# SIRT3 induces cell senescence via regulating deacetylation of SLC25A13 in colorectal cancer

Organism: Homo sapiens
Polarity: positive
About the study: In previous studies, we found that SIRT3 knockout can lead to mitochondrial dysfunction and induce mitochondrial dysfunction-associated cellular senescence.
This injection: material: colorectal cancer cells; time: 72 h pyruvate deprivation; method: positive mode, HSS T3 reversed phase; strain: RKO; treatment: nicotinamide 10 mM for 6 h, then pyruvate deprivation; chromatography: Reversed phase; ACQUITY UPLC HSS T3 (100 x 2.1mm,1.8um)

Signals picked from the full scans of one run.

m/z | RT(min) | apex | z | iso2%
346.220 | 8.14 | 1.8e6 | - | -
258.169 | 8.14 | 1.6e6 | - | -
233.148 | 8.14 | 1.5e6 | - | -
237.122 | 8.14 | 1.1e6 | - | -
234.078 | 8.14 | 1.1e6 | - | -
180.135 | 8.14 | 7.3e5 | - | -
706.508 | 8.16 | 5.0e6 | - | -
823.925 | 8.16 | 4.6e6 | - | -
617.694 | 8.16 | 3.6e6 | - | -
549.508 | 8.16 | 3.1e6 | - | -
549.396 | 8.16 | 2.6e6 | - | -
823.256 | 8.16 | 2.6e6 | 1 | -
706.652 | 8.16 | 2.5e6 | - | -
710.503 | 8.16 | 2.3e6 | - | -
434.778 | 8.16 | 2.2e6 | 2 | -
988.108 | 8.16 | 2.1e6 | - | -
593.903 | 8.16 | 2.1e6 | - | -
621.065 | 8.16 | 1.9e6 | - | -
987.906 | 8.16 | 1.7e6 | - | -
618.572 | 8.16 | 1.7e6 | - | -
236.094 | 8.16 | 1.5e6 | - | -
593.703 | 8.16 | 1.5e6 | - | -
201.122 | 8.16 | 1.4e6 | - | -
190.052 | 8.16 | 1.3e6 | - | -
227.102 | 8.16 | 1.3e6 | - | -
369.211 | 8.16 | 1.3e6 | - | -
677.635 | 8.16 | 1.1e6 | - | -
90.526 | 8.16 | 9.6e5 | - | -
361.170 | 8.16 | 8.7e5 | - | -
334.159 | 8.16 | 5.9e5 | - | -
728.795 | 8.16 | 5.2e5 | - | -
112.076 | 8.17 | 3.5e6 | - | -
136.061 | 8.17 | 3.5e6 | - | -
394.162 | 8.17 | 3.3e6 | - | -
90.055 | 8.17 | 3.1e6 | - | -
705.793 | 8.17 | 2.8e6 | 1 | -
618.446 | 8.17 | 2.2e6 | - | -
221.114 | 8.17 | 2.2e6 | - | -
758.769 | 8.17 | 1.6e6 | - | -
98.024 | 8.17 | 1.6e6 | - | -
258.073 | 8.17 | 1.4e6 | - | -
315.202 | 8.17 | 1.1e6 | - | -
136.112 | 8.17 | 1.0e6 | - | -
243.133 | 8.17 | 1.0e6 | - | -
124.075 | 8.17 | 7.3e5 | - | -
446.748 | 8.17 | 6.2e5 | - | -
83.049 | 8.17 | 6.0e5 | - | -
174.112 | 8.17 | 5.3e5 | - | -
708.221 | 8.17 | 5.3e5 | - | -
708.363 | 8.17 | 4.9e5 | - | -
401.201 | 8.17 | 4.5e5 | - | -
344.580 | 8.17 | 4.1e5 | - | -
406.126 | 8.17 | 3.3e5 | - | -
227.982 | 8.17 | 3.1e5 | - | -
146.117 | 8.19 | 4.0e6 | - | -
323.526 | 8.19 | 3.8e6 | - | -
376.169 | 8.19 | 2.9e6 | 1 | -
493.145 | 8.19 | 2.6e6 | - | -
348.175 | 8.19 | 1.9e6 | - | -
315.062 | 8.19 | 1.4e6 | - | -
100.112 | 8.19 | 1.0e6 | - | -
314.054 | 8.19 | 9.8e5 | - | -
275.512 | 8.19 | 9.5e5 | - | -
281.098 | 8.19 | 9.0e5 | - | -
178.548 | 8.19 | 8.1e5 | - | -
253.117 | 8.19 | 7.8e5 | - | -
557.745 | 8.19 | 7.4e5 | - | -
238.106 | 8.19 | 7.3e5 | - | -
366.163 | 8.19 | 7.1e5 | - | -
156.101 | 8.19 | 6.5e5 | - | -
324.195 | 8.19 | 6.5e5 | - | -
343.197 | 8.20 | 3.0e6 | - | -
292.191 | 8.20 | 1.9e6 | 2 | -
441.786 | 8.20 | 1.8e6 | 2 | -
100.076 | 8.20 | 1.8e6 | - | -
158.035 | 8.20 | 9.7e5 | - | -
131.974 | 8.20 | 8.9e5 | - | -
253.082 | 8.20 | 6.4e5 | - | -
276.179 | 8.20 | 5.9e5 | - | -
583.373 | 8.20 | 4.9e5 | - | -
286.175 | 8.22 | 4.6e6 | - | -
294.860 | 8.22 | 4.6e6 | 3 | -
239.148 | 8.22 | 4.4e6 | - | -
264.093 | 8.22 | 2.3e6 | - | -
505.157 | 8.22 | 2.2e6 | - | -
280.184 | 8.22 | 1.9e6 | 3 | -
304.149 | 8.22 | 1.9e6 | - | -
256.174 | 8.22 | 1.8e6 | - | -
261.130 | 8.22 | 1.7e6 | - | -
176.073 | 8.22 | 1.5e6 | - | -
454.264 | 8.22 | 1.4e6 | - | -
292.441 | 8.22 | 1.1e6 | - | -
357.211 | 8.22 | 6.1e5 | - | -
415.216 | 8.22 | 5.4e5 | - | -
367.148 | 8.22 | 4.2e5 | - | -
262.117 | 8.22 | 3.5e5 | - | -
83.069 | 8.22 | 3.1e5 | - | -
218.138 | 8.23 | 4.5e6 | 1 | -
222.111 | 8.23 | 4.1e6 | - | -
424.206 | 8.23 | 4.0e6 | - | -
176.037 | 8.23 | 3.4e6 | - | -
402.210 | 8.23 | 2.9e6 | - | -
231.169 | 8.23 | 2.7e6 | - | -
246.126 | 8.23 | 2.2e6 | - | -
243.096 | 8.23 | 2.1e6 | - | -
599.387 | 8.23 | 1.7e6 | 1 | -
171.992 | 8.23 | 1.5e6 | - | -
344.180 | 8.23 | 1.4e6 | - | -
376.149 | 8.23 | 1.2e6 | - | -
254.641 | 8.23 | 1.1e6 | - | -
289.093 | 8.23 | 1.1e6 | - | -
242.034 | 8.23 | 6.2e5 | - | -
307.131 | 8.23 | 6.1e5 | - | -
126.091 | 8.23 | 6.0e5 | - | -
97.514 | 8.23 | 4.2e5 | - | -
406.162 | 8.23 | 3.6e5 | - | -
159.969 | 8.23 | 3.6e5 | - | -
103.039 | 8.23 | 3.6e5 | - | -
111.055 | 8.23 | 3.2e5 | - | -
337.138 | 8.25 | 4.6e6 | - | -
170.059 | 8.25 | 4.3e6 | - | -
409.185 | 8.25 | 3.9e6 | 1 | -
170.080 | 8.25 | 3.5e6 | - | -
130.065 | 8.25 | 3.1e6 | - | -
326.206 | 8.25 | 3.1e6 | - | -
206.094 | 8.25 | 2.6e6 | - | -
143.072 | 8.25 | 2.5e6 | - | -
328.198 | 8.25 | 2.4e6 | 3 | -
278.184 | 8.25 | 2.4e6 | - | -
160.075 | 8.25 | 2.2e6 | - | -
244.153 | 8.25 | 2.1e6 | - | -
262.200 | 8.25 | 2.0e6 | - | -
117.057 | 8.25 | 1.8e6 | - | -
422.121 | 8.25 | 1.6e6 | - | -
140.070 | 8.25 | 1.6e6 | - | -
115.054 | 8.25 | 1.6e6 | - | -
216.086 | 8.25 | 1.4e6 | - | -
510.708 | 8.25 | 1.1e6 | 2 | -
446.237 | 8.25 | 9.6e5 | - | -
172.132 | 8.25 | 9.4e5 | - | -
244.117 | 8.25 | 8.1e5 | - | -
142.086 | 8.25 | 7.7e5 | - | -
152.070 | 8.25 | 6.0e5 | - | -
317.195 | 8.25 | 5.8e5 | - | -
352.148 | 8.25 | 5.8e5 | - | -
281.435 | 8.25 | 5.3e5 | - | -
420.141 | 8.25 | 5.0e5 | - | -
198.075 | 8.25 | 4.9e5 | - | -
365.210 | 8.25 | 4.9e5 | - | -
198.112 | 8.25 | 4.5e5 | - | -
137.059 | 8.25 | 3.5e5 | - | -
244.080 | 8.26 | 2.2e6 | - | -
283.174 | 8.26 | 2.0e6 | - | -
383.227 | 8.26 | 9.0e5 | - | -
306.602 | 8.26 | 8.9e5 | - | -
305.155 | 8.26 | 8.7e5 | - | -
295.164 | 8.26 | 6.5e5 | - | -
478.183 | 8.26 | 5.0e5 | - | -
505.248 | 8.26 | 4.7e5 | - | -
274.929 | 8.26 | 4.1e5 | - | -
110.522 | 8.28 | 7.9e5 | - | -
274.163 | 8.28 | 7.6e5 | - | -
108.044 | 8.28 | 5.2e5 | - | -
320.589 | 8.28 | 4.9e5 | - | -
125.071 | 8.28 | 3.1e5 | - | -
211.107 | 8.28 | 3.0e5 | - | -
236.618 | 8.29 | 4.5e6 | - | -
350.205 | 8.29 | 4.1e6 | 2 | -
472.228 | 8.29 | 1.8e6 | - | -
699.403 | 8.29 | 1.0e6 | 1 | -
433.246 | 8.29 | 8.5e5 | - | -
150.127 | 8.29 | 7.1e5 | - | -
338.133 | 8.29 | 6.9e5 | - | -
460.216 | 8.29 | 4.7e5 | - | -
328.221 | 8.29 | 4.0e5 | - | -
335.104 | 8.31 | 4.7e6 | 1 | -
320.159 | 8.31 | 1.6e6 | - | -
289.120 | 8.31 | 1.2e6 | - | -
275.141 | 8.31 | 1.2e6 | - | -
229.117 | 8.31 | 6.2e5 | - | -
265.153 | 8.31 | 5.9e5 | - | -
273.098 | 8.31 | 5.3e5 | - | -
197.128 | 8.31 | 5.3e5 | - | -
309.143 | 8.31 | 4.7e5 | - | -
115.075 | 8.31 | 4.4e5 | - | -
295.128 | 8.32 | 3.1e6 | - | -
320.123 | 8.32 | 2.0e6 | - | -
245.185 | 8.32 | 1.7e6 | 1 | -
155.154 | 8.32 | 1.7e6 | - | -
344.226 | 8.32 | 1.7e6 | - | -
172.060 | 8.32 | 1.2e6 | - | -
275.047 | 8.32 | 1.2e6 | - | -
346.196 | 8.32 | 9.7e5 | - | -
327.200 | 8.32 | 5.6e5 | - | -
296.092 | 8.32 | 5.1e5 | - | -
236.127 | 8.32 | 3.8e5 | - | -
332.870 | 8.34 | 2.0e6 | 3 | -
272.184 | 8.34 | 9.0e5 | - | -
385.243 | 8.34 | 6.7e5 | - | -
498.802 | 8.34 | 5.7e5 | 2 | -
233.058 | 8.34 | 4.5e5 | - | -
408.176 | 8.34 | 3.7e5 | - | -
344.180 | 8.35 | 1.2e6 | - | -
130.159 | 8.35 | 1.1e6 | - | -
338.685 | 8.35 | 7.6e5 | - | -
464.168 | 8.35 | 5.2e5 | - | -
366.162 | 8.35 | 3.2e5 | - | -
154.086 | 8.35 | 3.2e5 | - | -
169.977 | 8.37 | 1.7e6 | - | -
388.252 | 8.37 | 9.3e5 | - | -
278.101 | 8.37 | 5.6e5 | - | -
206.047 | 8.37 | 5.1e5 | - | -
143.106 | 8.37 | 3.5e5 | - | -
279.136 | 8.39 | 3.8e6 | 1 | -
149.074 | 8.39 | 3.3e6 | - | -
76.040 | 8.39 | 2.5e6 | - | -
301.118 | 8.39 | 1.9e6 | - | -
261.126 | 8.39 | 1.7e6 | - | -
99.055 | 8.39 | 1.4e6 | - | -
88.040 | 8.39 | 1.1e6 | - | -
90.092 | 8.39 | 5.3e5 | - | -
146.081 | 8.39 | 4.8e5 | - | -
224.091 | 8.39 | 4.6e5 | - | -
131.053 | 8.39 | 4.4e5 | - | -
132.065 | 8.39 | 4.0e5 | - | -
129.065 | 8.39 | 3.8e5 | - | -
374.227 | 8.39 | 3.6e5 | - | -
182.081 | 8.39 | 3.4e5 | - | -
113.023 | 8.39 | 3.0e5 | - | -
262.110 | 8.40 | 1.2e6 | - | -
178.053 | 8.40 | 1.1e6 | - | -
249.156 | 8.40 | 7.1e5 | - | -
432.024 | 8.40 | 6.9e5 | 2 | -
399.126 | 8.40 | 5.8e5 | - | -
218.174 | 8.40 | 5.7e5 | - | -
194.047 | 8.40 | 4.2e5 | - | -
287.068 | 8.40 | 3.2e5 | - | -
117.102 | 8.40 | 3.1e5 | - | -
457.110 | 8.42 | 9.8e5 | - | -
144.080 | 8.42 | 8.2e5 | - | -
307.131 | 8.42 | 5.2e5 | - | -
211.143 | 8.42 | 5.0e5 | - | -
406.162 | 8.42 | 4.3e5 | - | -
521.135 | 8.43 | 9.5e5 | - | -
318.143 | 8.43 | 8.3e5 | - | -
219.112 | 8.43 | 7.7e5 | - | -
432.278 | 8.43 | 6.8e5 | - | -
254.101 | 8.43 | 5.2e5 | - | -
278.068 | 8.43 | 3.9e5 | - | -
713.419 | 8.43 | 3.1e5 | - | -
244.080 | 8.45 | 2.4e6 | - | -
160.096 | 8.45 | 1.9e6 | - | -
357.213 | 8.45 | 1.9e6 | 2 | -
659.975 | 8.45 | 1.0e6 | - | -
226.070 | 8.45 | 9.0e5 | - | -
460.252 | 8.45 | 7.1e5 | 1 | -
320.698 | 8.45 | 6.7e5 | 2 | -
404.110 | 8.45 | 4.6e5 | - | -
320.949 | 8.45 | 4.6e5 | - | -
198.075 | 8.45 | 3.5e5 | - | -
744.767 | 8.45 | 3.2e5 | - | -
714.723 | 8.47 | 1.6e6 | - | -
779.696 | 8.47 | 1.5e6 | - | -
779.424 | 8.47 | 1.4e6 | - | -
779.788 | 8.47 | 1.2e6 | - | -
650.895 | 8.47 | 9.6e5 | - | -
769.421 | 8.47 | 9.2e5 | - | -
216.086 | 8.47 | 8.7e5 | - | -
857.265 | 8.47 | 8.7e5 | 2 | -
704.969 | 8.47 | 8.1e5 | 3 | -
651.126 | 8.47 | 7.8e5 | - | -
659.590 | 8.47 | 7.8e5 | - | -
952.629 | 8.47 | 7.3e5 | - | -
449.204 | 8.47 | 7.1e5 | - | -
651.358 | 8.47 | 4.4e5 | - | -
768.873 | 8.47 | 3.9e5 | - | -
347.180 | 8.47 | 3.6e5 | - | -
659.513 | 8.47 | 3.1e5 | - | -
940.068 | 8.47 | 3.1e5 | - | -
365.727 | 8.47 | 3.1e5 | - | -
150.058 | 8.48 | 2.7e6 | 1 | -
779.606 | 8.48 | 1.8e6 | - | -
779.515 | 8.48 | 1.7e6 | - | -
659.667 | 8.48 | 1.4e6 | - | -
650.972 | 8.48 | 1.3e6 | - | -
174.058 | 8.48 | 1.3e6 | - | -
705.053 | 8.48 | 1.3e6 | 3 | -
714.555 | 8.48 | 1.3e6 | 3 | -
857.366 | 8.48 | 1.3e6 | - | -
167.081 | 8.48 | 1.1e6 | - | -
104.053 | 8.48 | 1.1e6 | - | -
133.031 | 8.48 | 1.1e6 | - | -
659.821 | 8.48 | 1.1e6 | - | -
952.517 | 8.48 | 1.1e6 | - | -
769.238 | 8.48 | 1.1e6 | - | -
659.899 | 8.48 | 1.0e6 | - | -
714.973 | 8.48 | 9.8e5 | - | -
769.056 | 8.48 | 9.4e5 | - | -
857.466 | 8.48 | 9.0e5 | - | -
651.049 | 8.48 | 7.7e5 | - | -
479.178 | 8.48 | 7.3e5 | - | -
660.053 | 8.48 | 6.6e5 | - | -
845.861 | 8.48 | 6.6e5 | 2 | -
845.960 | 8.48 | 6.3e5 | - | -
651.203 | 8.48 | 5.6e5 | - | -
714.389 | 8.48 | 5.4e5 | - | -
846.061 | 8.48 | 5.1e5 | - | -
230.045 | 8.48 | 5.0e5 | - | -
779.240 | 8.48 | 4.7e5 | - | -
779.971 | 8.48 | 4.5e5 | - | -
341.115 | 8.48 | 4.2e5 | - | -
704.886 | 8.48 | 4.1e5 | - | -
766.618 | 8.48 | 3.5e5 | - | -
952.850 | 8.48 | 3.3e5 | - | -
712.146 | 8.48 | 3.2e5 | - | -
939.956 | 8.48 | 3.2e5 | - | -
780.061 | 8.48 | 3.0e5 | - | -
235.179 | 8.50 | 4.5e6 | 1 | -
252.122 | 8.50 | 2.3e6 | 1 | -
714.639 | 8.50 | 2.0e6 | - | -
420.725 | 8.50 | 1.9e6 | 2 | -
159.065 | 8.50 | 1.7e6 | - | -
279.169 | 8.50 | 1.6e6 | - | -
705.135 | 8.50 | 1.5e6 | - | -
714.472 | 8.50 | 1.5e6 | 3 | -
187.122 | 8.50 | 1.5e6 | - | -
208.063 | 8.50 | 1.3e6 | - | -
779.333 | 8.50 | 1.2e6 | - | -
659.744 | 8.50 | 1.1e6 | - | -
705.219 | 8.50 | 1.1e6 | - | -
769.147 | 8.50 | 9.4e5 | - | -
170.096 | 8.50 | 9.0e5 | - | -
846.162 | 8.50 | 8.1e5 | - | -
769.330 | 8.50 | 7.8e5 | - | -
158.096 | 8.50 | 7.3e5 | - | -
857.066 | 8.50 | 6.1e5 | 2 | -
779.879 | 8.50 | 6.0e5 | - | -
857.165 | 8.50 | 5.6e5 | 2 | -
715.057 | 8.50 | 5.4e5 | - | -
768.965 | 8.50 | 5.0e5 | - | -
952.406 | 8.50 | 4.3e5 | 3 | -
769.601 | 8.50 | 3.4e5 | - | -
766.925 | 8.50 | 3.2e5 | - | -
190.089 | 8.52 | 2.5e6 | - | -
241.108 | 8.52 | 1.3e6 | - | -
154.122 | 8.52 | 6.7e5 | - | -
705.470 | 8.52 | 5.3e5 | - | -
114.091 | 8.53 | 4.7e6 | 1 | -
129.102 | 8.53 | 5.5e5 | - | -
418.162 | 8.53 | 4.4e5 | - | -
273.098 | 8.53 | 3.8e5 | - | -
440.146 | 8.53 | 3.8e5 | - | -
204.123 | 8.55 | 3.5e6 | 1 | -
214.106 | 8.55 | 2.4e6 | - | -
172.096 | 8.55 | 7.3e5 | - | -
190.107 | 8.55 | 6.5e5 | - | -
375.128 | 8.55 | 6.4e5 | - | -
144.101 | 8.55 | 5.9e5 | - | -
474.231 | 8.55 | 5.1e5 | - | -
217.106 | 8.55 | 4.1e5 | - | -
172.956 | 8.55 | 3.5e5 | - | -
173.080 | 8.55 | 3.0e5 | - | -
212.091 | 8.57 | 2.2e6 | - | -
160.042 | 8.57 | 7.4e5 | - | -
360.211 | 8.57 | 5.8e5 | - | -
306.147 | 8.57 | 5.7e5 | - | -
168.101 | 8.57 | 5.5e5 | - | -
932.936 | 8.57 | 3.3e5 | - | -
715.139 | 8.57 | 3.0e5 | - | -
274.163 | 8.58 | 6.3e5 | - | -
650.818 | 8.58 | 3.7e5 | - | -
991.117 | 8.58 | 3.2e5 | - | -
313.153 | 8.60 | 7.0e5 | - | -
112.076 | 8.61 | 1.3e6 | - | -
323.104 | 8.61 | 6.7e5 | - | -
291.132 | 8.61 | 5.5e5 | - | -
238.071 | 8.63 | 2.5e6 | - | -
246.078 | 8.63 | 1.2e6 | - | -
110.522 | 8.63 | 5.6e5 | - | -
414.246 | 8.63 | 5.5e5 | - | -
318.189 | 8.63 | 4.8e5 | - | -
259.100 | 8.63 | 4.6e5 | - | -
276.125 | 8.65 | 4.2e6 | - | -
517.194 | 8.65 | 9.3e5 | - | -
382.096 | 8.65 | 5.5e5 | - | -
991.367 | 8.65 | 4.6e5 | - | -
275.104 | 8.65 | 3.2e5 | - | -
381.099 | 8.66 | 3.7e6 | 2 | -
102.034 | 8.66 | 1.2e6 | - | -
502.183 | 8.66 | 4.8e5 | - | -
162.003 | 8.66 | 4.2e5 | - | -
464.204 | 8.66 | 3.5e5 | - | -
933.053 | 8.66 | 3.0e5 | - | -
243.133 | 8.68 | 1.1e6 | - | -
262.127 | 8.68 | 4.8e5 | - | -
110.522 | 8.70 | 5.4e5 | - | -
260.184 | 8.71 | 7.8e5 | - | -
608.302 | 8.71 | 5.4e5 | 3 | -
349.104 | 8.71 | 5.0e5 | - | -
210.075 | 8.71 | 3.1e5 | - | -
